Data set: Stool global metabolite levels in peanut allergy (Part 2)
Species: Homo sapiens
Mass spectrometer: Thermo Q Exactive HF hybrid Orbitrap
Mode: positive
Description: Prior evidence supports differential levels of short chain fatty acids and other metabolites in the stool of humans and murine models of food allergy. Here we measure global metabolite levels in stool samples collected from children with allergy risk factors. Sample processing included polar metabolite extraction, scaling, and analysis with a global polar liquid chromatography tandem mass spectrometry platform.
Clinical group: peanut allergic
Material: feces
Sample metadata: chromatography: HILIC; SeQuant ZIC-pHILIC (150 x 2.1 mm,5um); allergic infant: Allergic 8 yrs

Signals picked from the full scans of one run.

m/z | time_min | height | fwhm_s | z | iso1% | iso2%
86.0606 | 5.59 | 3.0e5 | 18 | - | - | -
166.0867 | 5.59 | 3.0e5 | 31 | - | - | -
174.0589 | 5.59 | 2.1e5 | 13 | - | - | -
140.0709 | 5.59 | 2.1e5 | 19 | - | - | -
243.1350 | 5.59 | 1.7e5 | 20 | - | - | -
152.1285 | 5.59 | 1.5e5 | 28 | - | - | -
249.1457 | 5.59 | 1.4e5 | 18 | - | - | -
213.0875 | 5.59 | 1.3e5 | 29 | - | - | -
273.1432 | 5.59 | 1.2e5 | 41 | - | - | -
250.1272 | 5.59 | 1.2e5 | 26 | - | - | -
326.1214 | 5.59 | 1.2e5 | 69 | - | - | -
198.0876 | 5.59 | 1.2e5 | 29 | - | - | -
183.1018 | 5.59 | 1.2e5 | 28 | - | - | -
227.1031 | 5.61 | 7.4e5 | 29 | 1 | 12 | -
237.0874 | 5.61 | 4.8e5 | 15 | - | - | -
248.1485 | 5.61 | 4.7e5 | 34 | - | - | -
124.0638 | 5.61 | 4.6e5 | 11 | - | - | -
232.1184 | 5.61 | 3.3e5 | 33 | - | - | -
150.0553 | 5.61 | 2.6e5 | 13 | - | - | -
256.1917 | 5.61 | 2.4e5 | 50 | - | - | -
211.1082 | 5.61 | 2.2e5 | 18 | - | - | -
279.1355 | 5.61 | 2.0e5 | 41 | - | - | -
187.1080 | 5.61 | 1.6e5 | 38 | - | - | -
306.1532 | 5.61 | 1.5e5 | 19 | - | - | -
214.0907 | 5.61 | 1.3e5 | 15 | - | - | -
138.0548 | 5.61 | 1.1e5 | 29 | - | - | -
227.1026 | 5.63 | 7.5e5 | 32 | - | - | -
197.0923 | 5.63 | 5.8e5 | 29 | - | - | -
226.1189 | 5.63 | 5.2e5 | 14 | - | - | -
206.0814 | 5.63 | 4.7e5 | 15 | 1 | 16 | -
146.0602 | 5.63 | 4.4e5 | 14 | - | - | -
234.1339 | 5.63 | 4.1e5 | 46 | - | - | -
248.1501 | 5.63 | 3.8e5 | 20 | - | - | -
238.1083 | 5.63 | 3.4e5 | 25 | - | - | -
377.1436 | 5.63 | 3.1e5 | 23 | - | - | -
199.0828 | 5.63 | 3.0e5 | 20 | - | - | -
240.1239 | 5.63 | 2.9e5 | 73 | - | - | -
223.1070 | 5.63 | 2.3e5 | 12 | - | - | -
190.0503 | 5.63 | 2.3e5 | 14 | - | - | -
141.0662 | 5.63 | 2.2e5 | 16 | - | - | -
146.9807 | 5.63 | 2.1e5 | 25 | - | - | -
214.0481 | 5.63 | 1.8e5 | 18 | - | - | -
131.0706 | 5.63 | 1.8e5 | 15 | - | - | -
276.1453 | 5.63 | 1.5e5 | 39 | - | - | -
255.1323 | 5.63 | 1.3e5 | 48 | - | - | -
215.0910 | 5.63 | 1.3e5 | 62 | - | - | -
277.1121 | 5.63 | 1.2e5 | 15 | - | - | -
214.0542 | 5.63 | 1.1e5 | 12 | - | - | -
95.0609 | 5.66 | 3.2e5 | 15 | - | - | -
256.1895 | 5.66 | 2.2e5 | 52 | - | - | -
279.1327 | 5.69 | 2.1e5 | 42 | - | - | -
113.0603 | 5.69 | 1.6e5 | 15 | - | - | -
259.1276 | 5.69 | 1.4e5 | 50 | - | - | -
144.9825 | 5.71 | 5.5e5 | 22 | - | - | -
216.0870 | 5.71 | 4.2e5 | 21 | - | - | -
239.1386 | 5.71 | 3.4e5 | 30 | - | - | -
84.0450 | 5.71 | 3.0e5 | 15 | - | - | -
214.1083 | 5.71 | 2.2e5 | 19 | - | - | -
300.1455 | 5.71 | 1.8e5 | 42 | - | - | -
313.1196 | 5.71 | 1.2e5 | 31 | - | - | -
194.0849 | 5.71 | 1.1e5 | 18 | - | - | -
242.1140 | 5.73 | 6.0e5 | 12 | 1 | 9 | -
177.1236 | 5.73 | 4.0e5 | 21 | - | - | -
239.1397 | 5.73 | 3.0e5 | 28 | - | - | -
237.0878 | 5.73 | 2.8e5 | 8 | - | - | -
377.1476 | 5.73 | 2.7e5 | 20 | 1 | 22 | -
269.1618 | 5.73 | 2.5e5 | 19 | - | - | -
187.1274 | 5.73 | 2.2e5 | 16 | - | - | -
223.1081 | 5.73 | 1.9e5 | 39 | - | - | -
199.0832 | 5.73 | 1.9e5 | 9 | - | - | -
219.0857 | 5.73 | 1.8e5 | 23 | - | - | -
213.1237 | 5.73 | 1.2e5 | 28 | - | - | -
306.1562 | 5.73 | 1.1e5 | 24 | - | - | -
254.1024 | 5.75 | 4.4e5 | 22 | - | - | -
233.1501 | 5.75 | 4.2e5 | 14 | - | - | -
228.0859 | 5.75 | 4.1e5 | 5 | - | - | -
208.1005 | 5.75 | 2.3e5 | 24 | - | - | -
218.1393 | 5.75 | 2.3e5 | 43 | - | - | -
259.1300 | 5.75 | 1.7e5 | 32 | - | - | -
184.0607 | 5.75 | 1.5e5 | 25 | - | - | -
214.0471 | 5.75 | 1.3e5 | 31 | - | - | -
184.1086 | 5.75 | 1.1e5 | 20 | - | - | -
269.1599 | 5.77 | 1.9e5 | 28 | - | - | -
222.0802 | 5.77 | 1.7e5 | 16 | - | - | -
238.0697 | 5.77 | 1.7e5 | 18 | - | - | -
215.1025 | 5.77 | 1.6e5 | 32 | - | - | -
152.0345 | 5.80 | 5.2e5 | 12 | - | - | -
210.1128 | 5.80 | 4.9e5 | 38 | 1 | 12 | -
156.0853 | 5.80 | 2.8e5 | 32 | - | - | -
143.0819 | 5.80 | 2.3e5 | 29 | - | - | -
213.0990 | 5.80 | 1.9e5 | 31 | - | - | -
211.1085 | 5.80 | 1.7e5 | 6 | - | - | -
243.0840 | 5.80 | 1.6e5 | 9 | - | - | -
116.0479 | 5.80 | 1.6e5 | 12 | - | - | -
156.9988 | 5.80 | 1.3e5 | 16 | - | - | -
221.0962 | 5.80 | 1.2e5 | 27 | - | - | -
90.0556 | 5.80 | 1.2e5 | 27 | - | - | -
148.0430 | 5.80 | 1.1e5 | 13 | - | - | -
209.1283 | 5.82 | 1.2e5 | 9 | - | - | -
254.1031 | 5.84 | 3.2e5 | 15 | - | - | -
154.0615 | 5.84 | 1.4e5 | 12 | - | - | -
137.0713 | 5.84 | 1.2e5 | 31 | - | - | -
150.0778 | 5.87 | 6.2e5 | 15 | - | - | -
240.0873 | 5.87 | 5.0e5 | 16 | - | - | -
252.0846 | 5.87 | 4.8e5 | 11 | - | - | -
276.1088 | 5.87 | 4.8e5 | 7 | - | - | -
118.0867 | 5.87 | 3.7e5 | 32 | - | - | -
152.0709 | 5.87 | 3.7e5 | 24 | - | - | -
234.0777 | 5.87 | 3.5e5 | 9 | - | - | -
133.0975 | 5.87 | 2.6e5 | 5 | - | - | -
116.0935 | 5.87 | 2.5e5 | 11 | - | - | -
131.0708 | 5.87 | 2.2e5 | 12 | - | - | -
98.0605 | 5.87 | 1.5e5 | 16 | - | - | -
111.0445 | 5.87 | 1.3e5 | 44 | - | - | -
218.1026 | 5.89 | 7.1e5 | 26 | - | - | -
157.0975 | 5.89 | 6.3e5 | 20 | - | - | -
227.1034 | 5.89 | 2.7e5 | 23 | - | - | -
208.0638 | 5.89 | 1.7e5 | 16 | - | - | -
236.0918 | 5.89 | 1.6e5 | 18 | - | - | -
322.1360 | 5.89 | 1.4e5 | 37 | - | - | -
138.0554 | 5.89 | 1.3e5 | 27 | - | - | -
105.0428 | 5.89 | 1.1e5 | 22 | - | - | -
117.0662 | 5.89 | 1.1e5 | 20 | - | - | -
98.0607 | 5.91 | 2.3e5 | 18 | - | - | -
286.1268 | 5.91 | 2.0e5 | 61 | - | - | -
120.0659 | 5.91 | 2.0e5 | 15 | - | - | -
243.0850 | 5.91 | 1.9e5 | 7 | - | - | -
238.0717 | 5.91 | 1.7e5 | 26 | - | - | -
308.1354 | 5.91 | 1.4e5 | 48 | - | - | -
175.0605 | 5.91 | 1.3e5 | 20 | - | - | -
150.0779 | 5.93 | 4.0e5 | 7 | - | - | -
258.0937 | 5.93 | 3.9e5 | 19 | 1 | 16 | -
244.1188 | 5.93 | 3.6e5 | 71 | - | - | -
264.0912 | 5.93 | 3.3e5 | 20 | - | - | -
217.0704 | 5.93 | 2.8e5 | 16 | - | - | -
283.1384 | 5.93 | 1.5e5 | 27 | - | - | -
314.2087 | 5.93 | 1.3e5 | 35 | - | - | -
124.0762 | 5.93 | 1.2e5 | 13 | - | - | -
380.1985 | 5.93 | 1.1e5 | 31 | - | - | -
185.0813 | 5.93 | 1.1e5 | 25 | - | - | -
258.0958 | 5.95 | 6.6e5 | 15 | 1 | 9 | -
216.0867 | 5.95 | 4.1e5 | 19 | - | - | -
252.0854 | 5.95 | 4.0e5 | 10 | - | - | -
256.1170 | 5.95 | 3.7e5 | 20 | - | - | -
144.0658 | 5.95 | 3.2e5 | 8 | - | - | -
194.0814 | 5.95 | 2.0e5 | 21 | - | - | -
191.1107 | 5.95 | 2.0e5 | 11 | - | - | -
209.1286 | 5.95 | 1.7e5 | 26 | - | - | -
201.0760 | 5.95 | 1.7e5 | 32 | - | - | -
201.0871 | 5.95 | 1.3e5 | 24 | - | - | -
308.1322 | 5.95 | 1.3e5 | 41 | - | - | -
231.1338 | 5.98 | 5.8e5 | 26 | - | - | -
246.1330 | 5.98 | 5.6e5 | 41 | - | - | -
224.0919 | 5.98 | 3.1e5 | 35 | - | - | -
217.0711 | 5.98 | 2.6e5 | 24 | - | - | -
223.1081 | 5.98 | 1.6e5 | 29 | - | - | -
226.0684 | 5.98 | 1.6e5 | 12 | - | - | -
250.0920 | 5.98 | 1.5e5 | 28 | - | - | -
283.1413 | 5.98 | 1.4e5 | 22 | - | - | -
173.0811 | 5.98 | 1.3e5 | 23 | - | - | -
203.1392 | 5.98 | 1.2e5 | 14 | - | - | -
284.1138 | 5.98 | 1.1e5 | 36 | - | - | -
226.1073 | 6.00 | 4.4e5 | 16 | - | - | -
152.1285 | 6.00 | 1.5e5 | 12 | - | - | -
201.1235 | 6.00 | 1.5e5 | 9 | - | - | -
213.1060 | 6.02 | 3.4e5 | 35 | - | - | -
156.0658 | 6.02 | 3.2e5 | 31 | - | - | -
237.1152 | 6.02 | 3.0e5 | 18 | 1 | 25 | -
170.0926 | 6.02 | 2.1e5 | 15 | - | - | -
216.1235 | 6.02 | 2.0e5 | 34 | - | - | -
274.1270 | 6.02 | 1.8e5 | 23 | - | - | -
239.1392 | 6.02 | 1.4e5 | 32 | - | - | -
203.1028 | 6.04 | 6.1e5 | 24 | - | - | -
197.0923 | 6.04 | 3.1e5 | 25 | - | - | -
336.1678 | 6.04 | 2.5e5 | 39 | - | - | -
208.0643 | 6.04 | 2.2e5 | 19 | - | - | -
213.0990 | 6.04 | 2.0e5 | 17 | - | - | -
88.0222 | 6.04 | 1.9e5 | 13 | - | - | -
214.1187 | 6.04 | 1.8e5 | 22 | - | - | -
186.1243 | 6.04 | 1.7e5 | 11 | - | - | -
222.0868 | 6.04 | 1.7e5 | 9 | - | - | -
199.0830 | 6.04 | 1.4e5 | 12 | - | - | -
183.0339 | 6.04 | 1.1e5 | 17 | - | - | -
268.1030 | 6.06 | 7.4e5 | 19 | 1 | 14 | -
265.1483 | 6.06 | 5.9e5 | 27 | 1 | 13 | -
336.1646 | 6.06 | 2.6e5 | 41 | - | - | -
148.0430 | 6.06 | 2.3e5 | 23 | - | - | -
99.0558 | 6.06 | 1.9e5 | 6 | - | - | -
229.0638 | 6.06 | 1.8e5 | 24 | - | - | -
209.1292 | 6.06 | 1.7e5 | 13 | - | - | -
203.0919 | 6.06 | 1.5e5 | 19 | - | - | -
210.0763 | 6.06 | 1.3e5 | 31 | - | - | -
180.0495 | 6.06 | 1.2e5 | 10 | - | - | -
187.0606 | 6.06 | 1.1e5 | 54 | - | - | -
161.1004 | 6.09 | 6.2e5 | 29 | - | - | -
180.0658 | 6.09 | 3.1e5 | 28 | - | - | -
188.0376 | 6.09 | 2.5e5 | 16 | - | - | -
190.1268 | 6.09 | 2.2e5 | 36 | - | - | -
217.0715 | 6.09 | 2.1e5 | 6 | - | - | -
101.0796 | 6.09 | 1.7e5 | 22 | - | - | -
